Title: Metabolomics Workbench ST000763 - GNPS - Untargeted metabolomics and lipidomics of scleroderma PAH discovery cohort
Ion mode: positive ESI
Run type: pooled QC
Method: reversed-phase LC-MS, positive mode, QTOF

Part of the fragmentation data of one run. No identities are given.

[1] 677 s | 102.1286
mz[53.007] = 9 | mz[57.073] = 20 | mz[58.069] = 158 | mz[59.901] = 12 | mz[60.047] = 435 | mz[60.084] = 398 | mz[72.083] = 27 | mz[74.099] = 99 | mz[84.084] = 6 | mz[102.129] = 999

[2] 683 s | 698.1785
mz[498.151] = 17 | mz[521.140] = 105 | mz[550.174] = 12 | mz[579.141] = 13 | mz[594.170] = 168 | mz[638.158] = 999 | mz[656.169] = 50 | mz[698.179] = 544

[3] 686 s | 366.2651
mz[84.082] = 19 | mz[88.113] = 888 | mz[102.128] = 21 | mz[201.047] = 108 | mz[223.108] = 30 | mz[240.140] = 22 | mz[257.215] = 17 | mz[279.094] = 999 | mz[296.912] = 17 | mz[306.155] = 15 | mz[307.164] = 14 | mz[324.200] = 16 | mz[331.250] = 70 | mz[349.288] = 29

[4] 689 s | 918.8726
mz[369.350] = 11 | mz[575.503] = 127 | mz[577.520] = 12 | mz[603.536] = 20 | mz[617.587] = 39 | mz[619.602] = 188 | mz[621.617] = 541 | mz[645.617] = 704 | mz[647.633] = 90 | mz[673.648] = 56 | mz[858.714] = 15 | mz[901.859] = 91 | mz[901.927] = 12 | mz[918.883] = 999

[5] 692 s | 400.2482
mz[88.113] = 999 | mz[102.128] = 39 | mz[271.154] = 61 | mz[279.923] = 12 | mz[311.296] = 13 | mz[313.203] = 22 | mz[339.941] = 13 | mz[383.281] = 75 | mz[400.248] = 416

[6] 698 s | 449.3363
mz[59.063] = 470 | mz[59.089] = 6 | mz[60.089] = 6 | mz[88.114] = 13 | mz[102.128] = 52 | mz[348.188] = 7 | mz[350.350] = 8 | mz[362.216] = 15 | mz[366.211] = 18 | mz[387.085] = 6 | mz[388.990] = 10 | mz[389.112] = 9 | mz[407.252] = 7 | mz[449.342] = 999

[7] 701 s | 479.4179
mz[88.113] = 999 | mz[89.116] = 227

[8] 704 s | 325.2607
mz[84.082] = 52 | mz[88.114] = 999 | mz[180.177] = 34 | mz[181.062] = 35 | mz[196.143] = 44 | mz[208.171] = 54 | mz[222.979] = 46 | mz[223.108] = 72 | mz[224.175] = 43 | mz[238.156] = 182 | mz[242.185] = 124 | mz[264.989] = 120 | mz[266.186] = 47 | mz[325.261] = 666

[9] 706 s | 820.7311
mz[221.047] = 29 | mz[473.333] = 37 | mz[521.458] = 209 | mz[523.477] = 184 | mz[547.473] = 230 | mz[549.488] = 163 | mz[575.502] = 116 | mz[577.517] = 58 | mz[603.530] = 63 | mz[743.620] = 163 | mz[785.669] = 75 | mz[803.653] = 32 | mz[803.684] = 95 | mz[820.734] = 999

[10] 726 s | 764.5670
mz[88.114] = 11 | mz[102.129] = 101 | mz[579.535] = 89 | mz[616.175] = 35 | mz[617.178] = 181 | mz[623.501] = 8 | mz[663.449] = 5 | mz[704.291] = 5 | mz[729.601] = 7 | mz[764.572] = 999

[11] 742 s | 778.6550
mz[193.016] = 27 | mz[221.048] = 164 | mz[237.041] = 31 | mz[461.292] = 70 | mz[473.329] = 268 | mz[489.322] = 30 | mz[491.338] = 32 | mz[713.571] = 40 | mz[725.610] = 81 | mz[731.586] = 29 | mz[743.621] = 939 | mz[760.644] = 29 | mz[761.638] = 116 | mz[778.656] = 999

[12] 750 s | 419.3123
mz[57.073] = 34 | mz[71.087] = 117 | mz[85.103] = 68 | mz[88.113] = 135 | mz[89.115] = 56 | mz[127.147] = 67 | mz[149.024] = 776 | mz[167.033] = 72 | mz[275.165] = 151 | mz[293.174] = 85 | mz[336.204] = 43 | mz[358.965] = 56 | mz[377.210] = 41 | mz[419.315] = 999

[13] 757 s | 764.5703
mz[88.114] = 14 | mz[102.129] = 106 | mz[413.258] = 7 | mz[579.534] = 91 | mz[616.180] = 38 | mz[617.180] = 195 | mz[623.494] = 11 | mz[729.608] = 10 | mz[764.576] = 999

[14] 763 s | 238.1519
mz[84.082] = 73 | mz[88.113] = 999 | mz[112.051] = 40 | mz[137.034] = 28 | mz[137.070] = 24 | mz[154.062] = 26 | mz[154.098] = 63 | mz[155.081] = 37 | mz[155.118] = 23 | mz[179.080] = 22 | mz[196.107] = 67 | mz[196.145] = 137 | mz[221.154] = 76 | mz[238.155] = 420

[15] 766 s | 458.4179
mz[88.113] = 999 | mz[102.129] = 26 | mz[173.040] = 11 | mz[315.184] = 22 | mz[397.291] = 15 | mz[398.298] = 145 | mz[441.300] = 22 | mz[441.326] = 20 | mz[441.407] = 11 | mz[458.422] = 787

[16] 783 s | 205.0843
mz[63.930] = 133 | mz[78.953] = 124 | mz[118.089] = 174 | mz[119.979] = 183 | mz[122.943] = 368 | mz[127.955] = 727 | mz[128.956] = 282 | mz[145.054] = 92 | mz[146.059] = 98 | mz[163.969] = 999 | mz[169.968] = 964 | mz[170.968] = 781 | mz[186.992] = 462 | mz[187.993] = 408

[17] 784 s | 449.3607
mz[59.063] = 999 | mz[88.112] = 19 | mz[102.130] = 61 | mz[350.340] = 15 | mz[362.220] = 20 | mz[366.205] = 20

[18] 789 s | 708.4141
mz[88.113] = 82 | mz[593.511] = 72 | mz[593.561] = 38 | mz[593.596] = 31 | mz[630.740] = 26 | mz[631.525] = 82 | mz[648.112] = 33 | mz[648.166] = 144 | mz[655.558] = 26 | mz[667.227] = 105 | mz[667.260] = 40 | mz[670.816] = 27 | mz[691.486] = 37 | mz[708.414] = 999

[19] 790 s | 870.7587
mz[573.481] = 42 | mz[575.503] = 93 | mz[597.487] = 86 | mz[599.486] = 102 | mz[706.755] = 54 | mz[748.740] = 40 | mz[783.578] = 78 | mz[785.614] = 84 | mz[805.496] = 66 | mz[810.783] = 69 | mz[810.806] = 42 | mz[812.650] = 50 | mz[853.712] = 34 | mz[870.748] = 999

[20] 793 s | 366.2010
mz[84.082] = 13 | mz[88.113] = 774 | mz[102.129] = 19 | mz[201.047] = 97 | mz[223.108] = 34 | mz[279.093] = 999 | mz[279.182] = 21 | mz[282.182] = 17 | mz[283.179] = 16 | mz[324.194] = 21 | mz[331.250] = 46 | mz[349.254] = 14 | mz[349.300] = 12 | mz[366.200] = 345

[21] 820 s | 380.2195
mz[84.081] = 36 | mz[88.113] = 159 | mz[102.128] = 999 | mz[195.123] = 29 | mz[201.045] = 45 | mz[259.939] = 33 | mz[279.093] = 487 | mz[279.182] = 24 | mz[297.155] = 42 | mz[301.871] = 25 | mz[319.872] = 28 | mz[345.246] = 22 | mz[363.308] = 61 | mz[380.217] = 560

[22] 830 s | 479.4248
mz[88.113] = 999 | mz[89.116] = 225

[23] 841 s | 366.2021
mz[88.113] = 726 | mz[102.129] = 16 | mz[201.046] = 102 | mz[223.109] = 28 | mz[257.210] = 14 | mz[279.094] = 999 | mz[279.180] = 19 | mz[282.179] = 22 | mz[283.179] = 15 | mz[324.193] = 14 | mz[331.255] = 48 | mz[331.961] = 13 | mz[349.255] = 22 | mz[366.201] = 341

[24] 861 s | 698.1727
mz[498.149] = 17 | mz[521.138] = 107 | mz[579.144] = 14 | mz[594.166] = 159 | mz[638.155] = 999 | mz[656.171] = 59 | mz[698.177] = 548

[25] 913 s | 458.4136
mz[88.113] = 999 | mz[89.117] = 22 | mz[102.129] = 36 | mz[132.138] = 13 | mz[173.045] = 31 | mz[174.050] = 18 | mz[286.167] = 33 | mz[315.185] = 46 | mz[371.219] = 15 | mz[397.290] = 35 | mz[398.295] = 309 | mz[398.912] = 15 | mz[441.284] = 32 | mz[441.319] = 55

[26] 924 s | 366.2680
mz[84.082] = 11 | mz[88.113] = 732 | mz[102.128] = 14 | mz[201.047] = 108 | mz[223.108] = 31 | mz[263.019] = 12 | mz[279.094] = 999 | mz[279.183] = 19 | mz[282.178] = 18 | mz[324.193] = 20 | mz[331.249] = 34 | mz[349.294] = 17 | mz[366.263] = 232

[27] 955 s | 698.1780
mz[498.150] = 24 | mz[521.139] = 111 | mz[579.147] = 17 | mz[594.169] = 170 | mz[638.158] = 999 | mz[656.172] = 61 | mz[698.179] = 603

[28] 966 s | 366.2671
mz[84.082] = 11 | mz[88.113] = 729 | mz[102.128] = 16 | mz[201.046] = 97 | mz[223.107] = 28 | mz[279.093] = 999 | mz[279.182] = 19 | mz[282.182] = 17 | mz[283.175] = 18 | mz[324.199] = 18 | mz[331.253] = 42 | mz[331.946] = 11 | mz[349.297] = 13 | mz[366.265] = 227

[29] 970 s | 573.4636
mz[59.063] = 176 | mz[182.165] = 11 | mz[252.982] = 22 | mz[253.983] = 14 | mz[355.289] = 16 | mz[412.362] = 20 | mz[455.219] = 27 | mz[513.178] = 14 | mz[513.228] = 14 | mz[538.331] = 28 | mz[538.487] = 11 | mz[556.353] = 12 | mz[556.424] = 17 | mz[573.464] = 999

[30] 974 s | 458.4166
mz[88.113] = 999 | mz[89.119] = 16 | mz[102.129] = 26 | mz[155.032] = 10 | mz[173.043] = 27 | mz[285.168] = 14 | mz[286.175] = 19 | mz[315.182] = 53 | mz[397.290] = 54 | mz[398.298] = 229 | mz[423.228] = 11 | mz[441.325] = 65 | mz[458.420] = 804

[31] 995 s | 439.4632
mz[84.082] = 15 | mz[88.114] = 999 | mz[89.117] = 30 | mz[102.129] = 86 | mz[116.143] = 12 | mz[338.207] = 55 | mz[343.841] = 11 | mz[352.215] = 121 | mz[352.357] = 148 | mz[357.148] = 17 | mz[361.856] = 11 | mz[398.293] = 31 | mz[422.331] = 33 | mz[439.462] = 730

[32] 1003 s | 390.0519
mz[88.113] = 999 | mz[102.129] = 287 | mz[143.153] = 275 | mz[276.890] = 262 | mz[294.917] = 488 | mz[304.971] = 370 | mz[329.871] = 483 | mz[329.959] = 340 | mz[346.024] = 248 | mz[348.989] = 316 | mz[349.059] = 226 | mz[355.072] = 353 | mz[355.284] = 467 | mz[373.318] = 502

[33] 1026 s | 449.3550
mz[59.063] = 999 | mz[102.128] = 47 | mz[362.217] = 10

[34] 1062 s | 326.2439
mz[88.113] = 999 | mz[89.116] = 55 | mz[102.129] = 35 | mz[107.968] = 31 | mz[181.014] = 29 | mz[183.108] = 30 | mz[223.979] = 44 | mz[239.156] = 52 | mz[243.187] = 38 | mz[265.955] = 77 | mz[265.991] = 116 | mz[266.986] = 34 | mz[309.228] = 103 | mz[326.247] = 834

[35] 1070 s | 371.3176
mz[59.064] = 999 | mz[88.113] = 928 | mz[102.130] = 305 | mz[111.044] = 239 | mz[129.054] = 843 | mz[147.067] = 208 | mz[224.134] = 201 | mz[241.175] = 260 | mz[259.194] = 297 | mz[284.157] = 254 | mz[284.173] = 205 | mz[284.192] = 191 | mz[354.341] = 292 | mz[354.376] = 197

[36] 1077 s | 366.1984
mz[84.082] = 25 | mz[88.114] = 381 | mz[181.066] = 33 | mz[201.046] = 109 | mz[223.111] = 76 | mz[265.131] = 31 | mz[265.166] = 26 | mz[279.094] = 999 | mz[279.189] = 24 | mz[282.184] = 46 | mz[296.914] = 24 | mz[324.193] = 39 | mz[349.219] = 22 | mz[366.202] = 494

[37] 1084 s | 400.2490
mz[88.076] = 31 | mz[88.114] = 999 | mz[102.127] = 21 | mz[121.066] = 31 | mz[165.098] = 21 | mz[209.105] = 21 | mz[271.157] = 114 | mz[339.968] = 31 | mz[341.101] = 19 | mz[341.173] = 24 | mz[383.283] = 93 | mz[383.300] = 30 | mz[383.366] = 25 | mz[400.248] = 457

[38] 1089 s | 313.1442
mz[65.039] = 19 | mz[88.113] = 19 | mz[91.056] = 776 | mz[102.127] = 23 | mz[121.030] = 31 | mz[149.024] = 999 | mz[170.087] = 16 | mz[205.086] = 270 | mz[227.143] = 15 | mz[239.069] = 48 | mz[271.148] = 17 | mz[296.191] = 26 | mz[296.224] = 22 | mz[313.144] = 434

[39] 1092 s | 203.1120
mz[82.999] = 999 | mz[101.009] = 786 | mz[101.950] = 65 | mz[101.975] = 57 | mz[102.092] = 95 | mz[102.127] = 57 | mz[125.025] = 47 | mz[128.956] = 48 | mz[143.020] = 195 | mz[143.056] = 769 | mz[161.969] = 55 | mz[173.106] = 128 | mz[188.134] = 116 | mz[203.113] = 314

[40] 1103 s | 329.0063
mz[80.976] = 27 | mz[88.113] = 69 | mz[98.985] = 999 | mz[102.129] = 90 | mz[162.929] = 39 | mz[174.992] = 408 | mz[176.989] = 202 | mz[242.153] = 25 | mz[251.000] = 212 | mz[252.997] = 447 | mz[270.146] = 63 | mz[312.161] = 29 | mz[312.190] = 30 | mz[329.006] = 927

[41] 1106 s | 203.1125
mz[82.999] = 999 | mz[101.009] = 812 | mz[101.951] = 66 | mz[102.091] = 60 | mz[125.025] = 54 | mz[128.953] = 54 | mz[143.019] = 225 | mz[143.055] = 874 | mz[161.094] = 55 | mz[161.968] = 48 | mz[173.107] = 126 | mz[186.116] = 45 | mz[188.130] = 56 | mz[203.113] = 404

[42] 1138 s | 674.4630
mz[88.113] = 171 | mz[552.796] = 5 | mz[614.183] = 189 | mz[616.176] = 32 | mz[657.464] = 5 | mz[674.462] = 999

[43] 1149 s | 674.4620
mz[88.113] = 180 | mz[614.181] = 124 | mz[616.175] = 23 | mz[674.462] = 999
